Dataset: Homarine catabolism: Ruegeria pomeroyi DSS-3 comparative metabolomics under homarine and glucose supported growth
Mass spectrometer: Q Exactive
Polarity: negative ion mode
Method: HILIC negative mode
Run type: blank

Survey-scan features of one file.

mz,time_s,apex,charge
149.046,221,5.5e4,-
119.060,221,4.8e4,-
118.003,221,3.9e4,-
200.094,221,3.6e4,-
168.066,222,1.8e5,-
165.019,222,3.5e4,-
168.999,223,1.1e5,-
250.145,223,3.8e4,-
156.943,223,3.6e4,-
123.934,224,3.3e4,-
214.080,224,1.3e5,-
61.001,225,2.1e5,-
239.140,225,9.7e4,-
71.013,225,4.7e4,-
129.055,225,4.3e4,-
61.009,225,4.2e4,-
103.039,225,4.0e4,-
122.966,225,3.7e4,-
84.950,226,2.5e5,-
117.018,226,6.2e4,-
146.024,226,4.3e4,-
322.714,227,4.6e4,-
115.050,227,4.3e4,-
115.006,229,6.1e4,-
155.001,231,5.7e4,-
206.162,231,4.4e4,-
89.013,231,4.3e4,-
265.157,231,3.6e4,-
173.957,232,1.6e5,-
214.080,233,1.4e5,-
115.039,233,9.4e4,-
174.906,233,4.5e4,-
208.934,233,3.8e4,-
163.076,234,1.0e5,-
170.996,235,5.8e4,-
132.019,235,3.9e4,-
68.013,236,3.5e5,-
95.024,236,1.9e5,-
72.992,236,1.8e5,-
178.842,236,1.8e5,-
122.035,236,1.8e5,-
114.018,236,1.7e5,-
111.019,236,1.6e5,-
107.024,236,1.5e5,-
97.039,236,1.4e5,-
108.019,236,1.3e5,-
85.998,236,1.2e5,-
96.008,236,1.2e5,-
125.034,236,1.1e5,-
69.008,236,1.1e5,-
113.034,236,1.0e5,-
156.996,236,8.3e4,-
87.008,236,7.9e4,-
84.019,236,7.9e4,-
98.035,236,7.3e4,-
100.003,236,7.3e4,-
94.040,236,6.8e4,-
140.045,236,6.5e4,-
152.046,236,6.3e4,-
139.050,236,6.2e4,-
126.030,236,6.0e4,-
190.073,236,5.3e4,-
336.898,236,5.0e4,-
85.039,236,5.0e4,-
339.200,236,4.8e4,-
160.062,236,4.4e4,-
87.019,236,4.3e4,-
151.061,236,3.9e4,-
148.112,236,3.5e4,-
121.051,237,3.3e5,-
130.040,237,2.4e5,-
134.035,237,2.3e5,-
123.055,237,2.2e5,-
147.067,237,2.1e5,-
131.035,237,2.0e5,-
118.040,237,1.9e5,-
159.067,237,1.8e5,-
198.078,237,1.1e5,-
134.071,237,9.9e4,-
146.071,237,9.3e4,-
187.062,237,8.9e4,-
189.077,237,8.2e4,-
161.046,237,6.5e4,-
202.073,237,5.7e4,-
185.082,237,5.2e4,-
164.034,237,5.1e4,-
225.089,237,4.4e4,-
184.062,237,4.4e4,-
135.030,237,4.0e4,-
241.217,237,4.0e4,-
220.792,237,3.2e4,-
160.911,238,2.7e5,-
194.075,238,6.9e4,-
61.003,238,6.2e4,-
176.905,238,5.9e4,-
94.029,238,5.8e4,-
216.089,238,5.4e4,-
226.904,238,4.6e4,-
135.055,238,4.3e4,-
474.285,238,4.2e4,-
151.910,239,4.6e4,-
157.011,239,4.3e4,-
76.011,239,4.1e4,-
118.003,239,3.3e4,-
248.080,240,5.4e4,-
140.009,240,4.9e4,-
156.943,240,4.1e4,-
116.034,240,3.8e4,-
91.021,241,9.2e4,-
324.713,241,3.8e4,-
158.007,242,2.0e5,-
112.984,242,1.8e5,-
149.910,242,4.5e4,-
158.911,244,3.1e5,-
115.075,244,1.6e5,-
199.170,244,1.2e5,-
141.000,244,1.0e5,-
90.009,244,8.1e4,-
119.060,244,6.5e4,-
117.018,244,5.5e4,-
108.038,244,4.7e4,-
258.921,244,4.7e4,-
233.924,244,4.0e4,-
61.001,244,2.7e5,-
176.842,244,2.4e5,-
61.016,244,1.5e5,-
336.327,244,1.3e5,-
61.115,244,1.3e5,-
61.017,244,1.1e5,-
167.877,244,6.6e4,-
180.839,245,1.5e5,-
320.716,245,5.4e4,-
190.073,245,5.1e4,-
114.933,245,3.5e4,-
146.024,245,3.4e4,-
123.895,245,3.2e4,-
208.934,246,5.2e4,-
226.899,246,4.0e4,-
129.055,246,3.9e4,-
85.039,246,3.5e4,-
283.630,246,3.2e4,-
82.029,247,3.1e5,-
65.997,247,2.2e5,-
99.019,247,1.7e5,-
165.077,247,6.1e4,-
138.030,247,6.0e4,-
164.046,247,5.2e4,-
174.078,247,4.5e4,-
92.032,247,4.2e4,-
148.112,247,3.3e4,-
92.024,248,3.4e5,-
136.051,248,2.4e5,-
150.066,248,1.9e5,-
138.066,248,1.4e5,-
214.080,248,1.3e5,-
111.055,248,1.3e5,-
69.008,248,9.9e4,-
98.035,248,4.6e4,-
120.056,249,3.1e5,-
105.045,249,2.6e5,-
171.067,249,2.0e5,-
162.066,249,1.2e5,-
175.062,249,1.2e5,-
121.040,249,8.3e4,-
198.078,249,7.4e4,-
200.094,249,6.5e4,-
89.013,249,6.2e4,-
184.062,249,5.9e4,-
173.046,249,5.8e4,-
146.035,249,5.5e4,-
133.059,249,5.0e4,-
84.019,249,4.8e4,-
283.637,249,4.7e4,-
112.050,249,3.6e4,-
122.071,249,3.3e4,-
174.954,250,9.7e4,-
116.024,250,6.9e4,-
272.883,251,4.4e4,-
216.088,251,4.0e4,-
110.024,251,3.2e4,-
206.046,252,3.2e4,-
206.163,253,4.1e4,-
234.932,253,4.0e4,-
123.942,253,3.8e4,-
474.286,254,5.1e4,-
233.924,254,4.9e4,-
80.916,254,4.3e4,-
135.970,254,3.7e4,-
157.011,254,3.6e4,-
61.027,256,5.7e4,-
156.943,256,3.9e4,-
310.902,258,1.2e5,-
129.091,258,7.8e4,-
292.892,258,6.5e4,-
129.018,258,5.8e4,-
232.924,259,1.9e5,-
269.249,259,3.7e4,-
66.009,260,2.8e5,-
123.067,260,4.6e4,-
101.034,260,4.0e4,-
